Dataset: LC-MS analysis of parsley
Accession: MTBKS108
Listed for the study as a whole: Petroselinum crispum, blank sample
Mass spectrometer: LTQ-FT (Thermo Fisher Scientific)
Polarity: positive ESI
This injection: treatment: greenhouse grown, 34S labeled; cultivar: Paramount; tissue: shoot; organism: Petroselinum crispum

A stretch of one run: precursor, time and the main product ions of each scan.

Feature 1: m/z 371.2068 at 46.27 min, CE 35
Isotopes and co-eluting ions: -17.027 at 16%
MZ:
126.962 193.205 278.863 281.177 291.237 295.041 327.281 342.991 348.827 353.295 355.166 356.319 357.083
rel. int.:
52 15 18 32 36 13 38 51 100 65 24 26 16

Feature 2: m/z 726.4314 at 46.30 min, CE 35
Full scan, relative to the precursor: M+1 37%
MZ:
234.872 278.950 301.090 302.173 323.007 367.194 411.007 455.073 499.013 550.365 630.467 631.160 640.268 673.081 708.193
rel. int.:
10 11 11 12 9 10 5 3 3 2 2 12 3 100 3

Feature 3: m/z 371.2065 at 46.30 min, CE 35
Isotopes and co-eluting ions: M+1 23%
MZ:
123.146 133.116 187.989 203.222 209.168 219.942 247.077 262.964 301.295 309.276 310.214 311.080 339.214 343.185 353.142 354.068 356.197
rel. int.:
22 100 39 17 28 20 30 56 31 37 23 57 22 14 71 30 16

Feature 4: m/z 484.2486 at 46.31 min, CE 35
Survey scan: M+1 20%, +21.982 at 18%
MZ:
145.010 155.141 162.958 173.075 191.983 217.951 253.254 260.012 295.342 302.336 311.018 318.391 320.301 320.940 334.062 335.247 338.313 339.020 350.186 362.310 409.092 421.944 423.467 448.309 451.299 456.404 466.106 467.448
rel. int.:
5 6 6 49 7 3 8 9 4 4 4 4 22 45 12 6 32 100 4 5 5 10 5 7 7 6 48 8

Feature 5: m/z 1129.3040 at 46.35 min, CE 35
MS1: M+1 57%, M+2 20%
MZ:
847.415 1085.207
rel. int.:
41 100

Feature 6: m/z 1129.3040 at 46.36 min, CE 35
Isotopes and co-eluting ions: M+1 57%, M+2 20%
MZ:
551.333 567.871 587.030 629.134 630.167 663.522 774.339 934.919 953.159 967.115 982.018 1068.790 1080.726 1085.456 1086.114
rel. int.:
60 16 15 30 15 38 100 16 47 73 79 66 58 77 23

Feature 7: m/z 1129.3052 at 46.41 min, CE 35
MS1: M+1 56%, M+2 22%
MZ:
653.815 792.398 909.400 953.671 966.829 1111.444
rel. int.:
100 52 71 85 90 56

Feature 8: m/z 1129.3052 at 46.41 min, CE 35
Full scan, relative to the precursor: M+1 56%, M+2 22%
MZ:
447.040 687.326 736.227 839.267 858.641 864.958 953.421 967.374 1041.702 1063.137 1086.334 1098.411 1111.243
rel. int.:
51 86 95 34 28 43 86 68 38 65 100 62 94

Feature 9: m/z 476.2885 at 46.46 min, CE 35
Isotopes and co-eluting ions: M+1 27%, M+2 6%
MZ:
147.059 191.058 223.122 234.971 278.933 323.173 399.035 441.007
rel. int.:
3 4 2 8 4 3 3 100

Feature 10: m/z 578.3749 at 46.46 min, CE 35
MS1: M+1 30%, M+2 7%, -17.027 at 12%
MZ:
177.045 221.042 265.150 309.177 353.000 473.185 517.413 561.193
rel. int.:
2 3 3 4 3 3 2 100

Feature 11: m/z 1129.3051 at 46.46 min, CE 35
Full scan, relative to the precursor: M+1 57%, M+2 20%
MZ:
390.961 570.428 667.615 687.323 1025.536 1084.440 1085.242
rel. int.:
56 23 59 100 70 54 29

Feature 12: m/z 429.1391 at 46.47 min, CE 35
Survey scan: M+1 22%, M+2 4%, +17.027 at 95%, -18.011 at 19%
MZ:
145.020 173.101 180.949 205.263 218.778 223.224 247.256 251.120 271.071 274.933 288.989 291.214 295.311 296.834 309.137 327.130 341.363 358.002 369.981 375.298 385.156 393.211 397.117 401.239 411.322 414.299 415.472 420.267
rel. int.:
8 55 31 12 17 14 17 12 10 13 36 10 10 17 22 9 16 11 9 13 30 97 14 13 100 11 9 10

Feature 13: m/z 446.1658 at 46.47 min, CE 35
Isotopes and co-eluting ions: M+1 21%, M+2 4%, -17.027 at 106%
MZ:
173.042 181.139 188.994 204.990 223.117 230.996 247.095 271.118 289.053 357.209 375.085 392.947 410.264 411.109 428.817
rel. int.:
14 14 6 60 28 2 28 4 12 2 7 75 6 27 100

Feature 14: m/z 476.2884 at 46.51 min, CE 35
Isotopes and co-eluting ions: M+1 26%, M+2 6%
MZ:
147.052 190.963 235.057 278.984 323.182 399.100 441.011
rel. int.:
3 4 7 4 3 2 100

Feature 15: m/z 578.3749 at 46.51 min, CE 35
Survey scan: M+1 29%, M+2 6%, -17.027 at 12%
MZ:
176.994 221.022 265.005 309.079 353.185 397.155 473.322 517.157 561.152
rel. int.:
2 2 2 4 3 2 3 3 100

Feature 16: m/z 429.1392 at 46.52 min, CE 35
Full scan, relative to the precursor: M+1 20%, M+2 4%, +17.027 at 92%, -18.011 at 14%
MZ:
173.053 181.155 189.075 205.071 222.935 228.985 231.141 247.246 271.056 289.309 309.294 311.250 315.887 341.283 345.083 350.981 359.273 368.973 375.231 383.150 384.803 385.686 393.023 401.209 410.453 411.165 413.009 414.065
rel. int.:
35 12 19 87 6 4 7 40 7 28 4 4 5 7 8 6 8 5 13 13 4 7 100 7 22 35 8 13

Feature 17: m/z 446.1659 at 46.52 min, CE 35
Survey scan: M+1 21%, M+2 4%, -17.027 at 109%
MZ:
172.931 181.033 189.014 191.045 204.987 223.108 231.062 247.070 248.242 271.120 289.156 325.255 357.217 375.088 385.337 392.882 410.000 410.964 428.433 429.039
rel. int.:
14 13 7 3 68 31 3 41 3 12 27 2 2 13 2 94 4 35 26 100

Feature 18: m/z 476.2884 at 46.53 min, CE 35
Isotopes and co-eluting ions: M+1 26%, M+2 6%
MZ:
235.012 236.037 279.057 280.146 323.192 324.122 399.928 441.930
rel. int.:
3 3 2 2 2 2 3 100

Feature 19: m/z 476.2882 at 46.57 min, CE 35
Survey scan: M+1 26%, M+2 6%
MZ:
147.102 191.068 234.993 279.016 322.930 399.126 440.973
rel. int.:
4 4 7 4 4 3 100

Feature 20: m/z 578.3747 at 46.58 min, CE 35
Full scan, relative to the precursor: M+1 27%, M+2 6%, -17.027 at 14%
MZ:
177.079 221.013 264.932 309.152 353.175 473.269 517.254 561.177
rel. int.:
2 2 3 4 3 3 3 100

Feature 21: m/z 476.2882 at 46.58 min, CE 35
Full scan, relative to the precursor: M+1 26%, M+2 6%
MZ:
147.087 192.029 235.083 236.080 278.836 280.048 324.162 400.090 441.405 442.079
rel. int.:
2 2 3 4 2 3 2 3 17 100

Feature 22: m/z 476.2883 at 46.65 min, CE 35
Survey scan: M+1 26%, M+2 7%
MZ:
147.033 235.203 236.122 279.837 324.150 400.081 441.511 442.170
rel. int.:
3 4 3 2 3 2 27 100

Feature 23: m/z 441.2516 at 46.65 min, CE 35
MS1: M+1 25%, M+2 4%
MZ:
145.133 146.997 178.979 189.120 191.035 222.995 233.032 235.031 265.300 267.123 271.155 277.225 279.016 289.102 315.177 321.001 323.050 353.047 355.223 363.111 365.357 367.238 369.418 386.076 397.200 399.142 409.313 423.203
rel. int.:
10 100 16 26 72 17 9 72 3 4 4 22 43 8 3 3 15 4 8 3 4 5 6 4 77 15 6 28

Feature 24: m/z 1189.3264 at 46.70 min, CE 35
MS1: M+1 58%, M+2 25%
MZ:
934.939
rel. int.:
100

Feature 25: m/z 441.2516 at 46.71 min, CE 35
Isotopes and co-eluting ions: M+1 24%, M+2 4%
MZ:
134.920 145.002 147.046 179.095 189.097 190.974 223.077 233.019 234.992 267.048 276.926 279.015 289.140 309.000 321.103 323.042 355.192 365.093 366.976 378.159 380.328 383.183 397.250 405.247 418.808 422.740 423.361 424.677
rel. int.:
12 10 92 16 17 100 21 19 62 10 23 28 58 5 11 14 11 6 9 5 5 8 100 7 5 15 45 6

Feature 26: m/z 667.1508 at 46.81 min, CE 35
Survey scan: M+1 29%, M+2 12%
MZ:
287.124 535.064
rel. int.:
100 70

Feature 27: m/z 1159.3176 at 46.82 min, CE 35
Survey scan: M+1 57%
MZ:
509.682 837.667 996.597 1072.978 1097.462 1108.916 1114.976
rel. int.:
79 39 47 25 100 52 52

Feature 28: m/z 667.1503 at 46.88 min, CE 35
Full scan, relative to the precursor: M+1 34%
MZ:
287.092 535.068
rel. int.:
100 75

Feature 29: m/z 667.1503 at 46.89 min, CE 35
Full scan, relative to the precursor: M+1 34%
MZ:
287.106 288.136 535.087 536.145
rel. int.:
100 36 65 43

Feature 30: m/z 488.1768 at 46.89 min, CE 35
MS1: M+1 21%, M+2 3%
MZ:
144.865 163.046 205.072 249.041 289.024 306.925 324.159 435.227 444.424 452.239 453.019 460.369 470.371 471.118
rel. int.:
2 6 11 3 11 100 3 3 2 8 6 4 21 6

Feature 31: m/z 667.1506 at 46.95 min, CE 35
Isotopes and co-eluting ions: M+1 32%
MZ:
287.084 535.079
rel. int.:
100 73

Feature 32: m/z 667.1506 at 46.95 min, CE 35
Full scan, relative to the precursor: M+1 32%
MZ:
287.020 288.046 535.077 536.066
rel. int.:
100 49 59 66

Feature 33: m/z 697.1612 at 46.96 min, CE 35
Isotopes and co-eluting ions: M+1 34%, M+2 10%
MZ:
302.183 317.154 479.188 521.161 565.087 611.242
rel. int.:
6 100 4 3 33 8

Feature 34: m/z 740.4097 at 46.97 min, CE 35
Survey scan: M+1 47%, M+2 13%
MZ:
233.126 235.053 247.081 248.988 277.010 279.001 290.910 293.083 321.144 322.989 335.023 337.042 365.183 366.962 379.027 381.049 411.100 425.019 467.083 510.718 555.111 599.086 642.797 645.141 659.153 686.391 687.022 722.294
rel. int.:
2 13 3 7 2 12 2 6 3 9 7 6 2 8 3 6 3 4 2 2 4 5 3 4 4 14 100 14

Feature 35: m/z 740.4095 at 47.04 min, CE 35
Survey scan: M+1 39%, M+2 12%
MZ:
235.058 247.083 249.019 277.096 278.968 293.111 321.091 323.169 335.064 337.019 367.154 379.143 381.013 410.935 423.000 425.041 466.906 510.956 554.974 577.279 599.069 643.054 644.940 659.041 686.413 687.057 704.744 722.281
rel. int.:
14 4 8 2 11 8 3 9 5 9 8 4 8 4 2 4 3 2 4 3 6 4 7 8 23 100 2 15

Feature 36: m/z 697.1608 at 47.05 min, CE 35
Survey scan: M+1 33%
MZ:
302.087 317.078 479.095 521.135 565.148 611.013
rel. int.:
5 100 5 4 34 10

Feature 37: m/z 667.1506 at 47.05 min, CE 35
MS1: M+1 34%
MZ:
287.057 288.065 535.049 536.039
rel. int.:
100 57 54 74

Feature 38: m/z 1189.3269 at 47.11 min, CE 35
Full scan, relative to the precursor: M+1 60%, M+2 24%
MZ:
865.627
rel. int.:
100

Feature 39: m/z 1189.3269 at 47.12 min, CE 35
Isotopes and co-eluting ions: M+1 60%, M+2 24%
MZ:
597.203 1024.541 1028.904 1070.991
rel. int.:
100 36 35 38

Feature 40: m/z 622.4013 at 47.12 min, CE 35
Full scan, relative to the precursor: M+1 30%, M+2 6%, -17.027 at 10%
MZ:
221.042 265.020 309.130 353.128 397.126 517.233 561.329 605.177
rel. int.:
3 4 5 4 3 3 3 100

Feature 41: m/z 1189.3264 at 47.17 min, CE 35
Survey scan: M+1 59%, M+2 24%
MZ:
884.328
rel. int.:
100

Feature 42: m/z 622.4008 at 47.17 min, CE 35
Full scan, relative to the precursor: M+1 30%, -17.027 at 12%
MZ:
221.119 265.119 309.180 353.075 397.167 517.165 561.255 605.193
rel. int.:
3 4 4 4 3 3 4 100

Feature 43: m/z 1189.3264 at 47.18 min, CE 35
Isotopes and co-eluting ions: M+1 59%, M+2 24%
MZ:
458.520 597.272 770.335 1028.301 1029.272 1083.045
rel. int.:
22 15 32 32 26 100

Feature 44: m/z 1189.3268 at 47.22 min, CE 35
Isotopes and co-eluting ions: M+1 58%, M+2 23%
MZ:
969.547 1008.930
rel. int.:
100 54

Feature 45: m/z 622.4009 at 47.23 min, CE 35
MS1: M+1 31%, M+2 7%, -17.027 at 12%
MZ:
221.067 265.104 309.141 353.107 397.213 517.198 561.167 605.198
rel. int.:
2 3 4 3 3 3 3 100

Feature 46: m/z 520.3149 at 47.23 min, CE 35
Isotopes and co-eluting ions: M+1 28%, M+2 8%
MZ:
146.946 191.064 235.114 278.886 323.073 366.991 443.142 484.988
rel. int.:
2 9 11 8 5 7 2 100

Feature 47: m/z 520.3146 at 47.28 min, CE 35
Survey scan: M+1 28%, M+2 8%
MZ:
147.056 191.006 235.066 278.944 323.028 367.140 442.861 484.464 485.091
rel. int.:
2 10 13 10 6 6 4 14 100

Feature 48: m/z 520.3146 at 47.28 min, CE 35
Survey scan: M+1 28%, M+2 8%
MZ:
190.947 192.019 235.072 236.042 279.028 280.037 323.088 323.994 367.139 368.012 444.029 485.179 486.002
rel. int.:
5 4 5 6 4 6 3 4 2 4 3 12 100

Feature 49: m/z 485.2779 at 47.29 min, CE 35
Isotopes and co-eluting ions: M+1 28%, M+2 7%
MZ:
147.046 178.916 189.120 190.996 207.152 222.830 224.279 233.129 234.970 244.944 273.131 276.692 278.903 297.215 305.348 306.960 315.219 321.176 323.276 367.147 385.332 398.063 425.287 427.298 441.409 457.111 467.281 468.240
rel. int.:
93 9 20 100 11 15 6 15 76 6 11 7 8 10 8 4 5 18 14 10 5 7 5 8 7 14 35 20

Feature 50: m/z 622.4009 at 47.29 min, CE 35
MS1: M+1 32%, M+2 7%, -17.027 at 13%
MZ:
221.097 265.057 309.156 310.191 354.188 442.088 518.212 562.271 605.672 606.307
rel. int.:
2 4 3 2 3 2 3 4 40 100

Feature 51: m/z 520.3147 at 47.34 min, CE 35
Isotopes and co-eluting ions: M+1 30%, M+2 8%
MZ:
146.987 190.963 235.010 279.147 323.030 367.155 442.905 484.990
rel. int.:
2 9 12 6 5 6 3 100
